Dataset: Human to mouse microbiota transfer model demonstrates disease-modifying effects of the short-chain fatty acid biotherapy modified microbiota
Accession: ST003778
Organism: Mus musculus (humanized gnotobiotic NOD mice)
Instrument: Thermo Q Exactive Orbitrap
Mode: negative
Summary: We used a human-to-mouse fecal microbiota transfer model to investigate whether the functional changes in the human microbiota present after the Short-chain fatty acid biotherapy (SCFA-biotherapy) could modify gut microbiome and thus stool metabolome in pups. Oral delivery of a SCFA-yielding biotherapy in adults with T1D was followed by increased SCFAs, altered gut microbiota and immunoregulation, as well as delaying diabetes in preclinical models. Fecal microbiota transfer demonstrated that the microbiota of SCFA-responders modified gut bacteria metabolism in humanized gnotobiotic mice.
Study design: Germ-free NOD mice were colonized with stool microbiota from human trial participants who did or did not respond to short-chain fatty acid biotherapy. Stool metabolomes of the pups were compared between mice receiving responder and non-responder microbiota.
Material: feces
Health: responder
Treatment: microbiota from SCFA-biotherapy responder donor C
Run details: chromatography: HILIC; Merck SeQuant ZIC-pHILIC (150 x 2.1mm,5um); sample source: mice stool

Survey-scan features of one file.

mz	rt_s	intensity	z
129.019	755	1.4e6	-
233.067	755	7.5e5	-
359.121	755	4.1e5	-
182.013	755	4.1e5	-
192.981	755	3.8e5	-
333.028	755	2.9e5	-
321.082	756	1.4e6	-
174.041	756	6.0e5	-
249.005	756	5.8e5	-
314.071	756	4.3e5	-
242.052	756	4.1e5	-
165.067	756	4.1e5	-
229.935	756	3.0e5	-
378.103	756	2.8e5	-
311.123	756	2.7e5	-
268.082	757	7.0e5	-
137.036	757	4.7e5	-
343.162	757	4.2e5	-
359.193	757	3.9e5	-
155.035	757	2.8e5	-
304.066	758	7.1e5	-
306.120	758	5.4e5	-
244.021	758	5.3e5	-
332.110	758	4.8e5	-
322.101	758	4.0e5	-
341.095	758	3.9e5	-
300.120	759	1.5e6	1
175.072	759	1.4e6	-
201.077	759	1.1e6	-
158.046	759	5.4e5	-
403.121	759	4.6e5	-
333.104	759	3.5e5	-
132.535	759	3.4e5	-
255.098	759	3.2e5	-
382.139	759	3.0e5	-
175.061	760	1.8e6	1
158.082	760	1.4e6	-
266.078	760	1.1e6	-
293.112	760	9.6e5	-
151.061	760	9.6e5	-
278.045	760	9.4e5	-
252.088	760	5.4e5	-
250.045	761	2.0e6	-
120.070	761	8.2e5	-
243.049	761	7.4e5	-
374.025	761	5.5e5	-
325.985	761	5.3e5	-
366.066	761	4.2e5	-
344.059	761	3.8e5	-
352.043	761	1.8e6	1
203.067	761	1.1e6	-
220.083	761	7.3e5	-
289.140	761	7.2e5	-
287.035	761	6.1e5	-
300.071	761	5.2e5	-
381.139	762	1.1e6	-
272.027	762	7.8e5	-
168.078	762	7.4e5	-
222.070	762	6.4e5	-
162.018	762	3.1e5	-
370.125	762	3.0e5	-
343.064	762	2.8e5	-
178.072	763	1.8e6	-
281.088	763	4.8e5	-
297.121	764	6.6e5	-
213.038	764	6.5e5	-
299.087	764	5.0e5	-
198.039	764	3.4e5	-
361.162	764	3.1e5	-
245.043	766	1.8e6	-
194.043	766	1.7e6	-
286.188	766	8.2e5	-
152.083	766	5.6e5	-
199.028	766	4.3e5	-
156.078	766	4.1e5	-
449.130	766	3.9e5	-
288.072	766	3.8e5	-
330.131	766	3.4e5	-
225.049	766	3.4e5	-
406.074	766	2.8e5	-
391.136	767	4.9e5	-
267.025	767	3.7e5	-
461.134	767	3.3e5	-
321.065	767	3.2e5	-
346.053	767	2.8e5	-
119.540	767	2.8e5	-
122.025	768	1.7e6	-
257.078	768	7.8e5	-
413.131	768	6.5e5	-
218.054	768	5.2e5	-
154.014	770	2.2e6	1
289.105	770	7.5e5	-
234.036	770	7.5e5	-
110.025	770	5.9e5	-
325.117	770	4.0e5	-
118.051	770	3.7e5	-
124.007	770	3.5e5	-
213.077	770	3.1e5	-
347.111	771	1.1e6	-
196.073	771	1.0e6	-
154.062	771	8.0e5	-
306.057	771	4.6e5	-
300.008	771	3.9e5	-
325.079	771	3.7e5	-
188.995	771	4.2e5	-
194.082	771	3.2e5	-
284.075	772	1.3e6	-
162.077	772	1.0e6	-
317.076	772	3.9e5	-
150.540	772	3.9e5	-
258.182	773	7.4e5	-
222.915	773	5.7e5	-
246.061	773	5.6e5	-
224.067	773	4.0e5	-
357.077	773	3.4e5	-
218.103	773	3.1e5	-
252.109	774	4.0e5	-
370.062	774	2.8e5	-
193.072	775	4.4e5	-
144.030	775	3.2e5	-
348.081	776	9.4e5	-
185.013	776	3.7e5	-
255.062	776	3.0e5	-
199.072	776	2.9e5	-
253.093	777	1.3e6	-
148.077	777	5.2e5	-
513.329	777	4.5e5	-
126.905	777	4.3e5	-
121.041	777	3.2e5	-
288.122	778	9.0e5	-
319.115	778	8.4e5	-
307.096	778	5.8e5	-
238.093	778	5.0e5	-
470.977	778	4.2e5	-
175.025	778	4.0e5	-
197.068	778	3.9e5	-
192.067	778	3.2e5	-
141.017	778	3.1e5	-
259.078	778	3.0e5	-
239.029	778	2.9e5	-
167.021	779	2.0e6	-
213.088	779	1.5e6	-
239.056	779	1.5e6	-
89.024	779	4.2e5	-
545.172	780	9.3e5	-
384.165	780	3.9e5	1
386.132	780	3.6e5	-
189.003	780	3.5e5	-
273.121	780	3.4e5	-
289.069	781	6.3e5	-
328.134	781	5.7e5	-
405.006	781	4.9e5	-
348.005	781	4.1e5	-
201.088	781	3.7e5	-
433.113	781	2.9e5	-
258.073	781	2.4e6	-
325.101	781	1.4e6	-
222.098	781	8.3e5	-
123.056	781	6.7e5	-
359.090	781	5.7e5	1
177.067	781	3.8e5	-
125.036	781	3.1e5	-
242.041	782	2.2e6	-
197.045	782	2.1e6	-
362.183	782	1.7e6	1
365.013	782	1.6e6	1
308.013	782	1.2e6	-
190.094	782	9.6e5	-
304.123	782	5.3e5	-
212.076	782	3.4e5	-
211.001	782	2.8e5	-
144.066	783	1.1e6	-
339.095	783	9.4e5	-
228.051	783	4.9e5	-
232.093	783	4.8e5	-
366.115	783	4.6e5	-
427.013	783	3.0e5	-
267.072	784	9.3e5	-
492.183	784	8.5e5	1
239.077	784	5.1e5	-
280.055	784	4.5e5	-
307.066	784	4.3e5	-
213.007	784	3.1e5	-
280.091	784	3.0e5	-
258.109	785	1.2e6	-
204.051	785	7.0e5	-
275.108	785	4.2e5	-
229.130	785	3.5e5	-
214.072	786	8.6e5	-
282.109	786	7.2e5	-
201.040	787	1.5e6	-
245.114	787	1.1e6	-
296.088	787	7.2e5	-
202.083	787	4.1e5	-
202.072	788	2.7e6	-
242.067	788	1.1e6	-
145.062	788	7.6e5	-
403.103	788	6.9e5	-
313.098	788	4.8e5	-
223.023	788	3.0e5	-
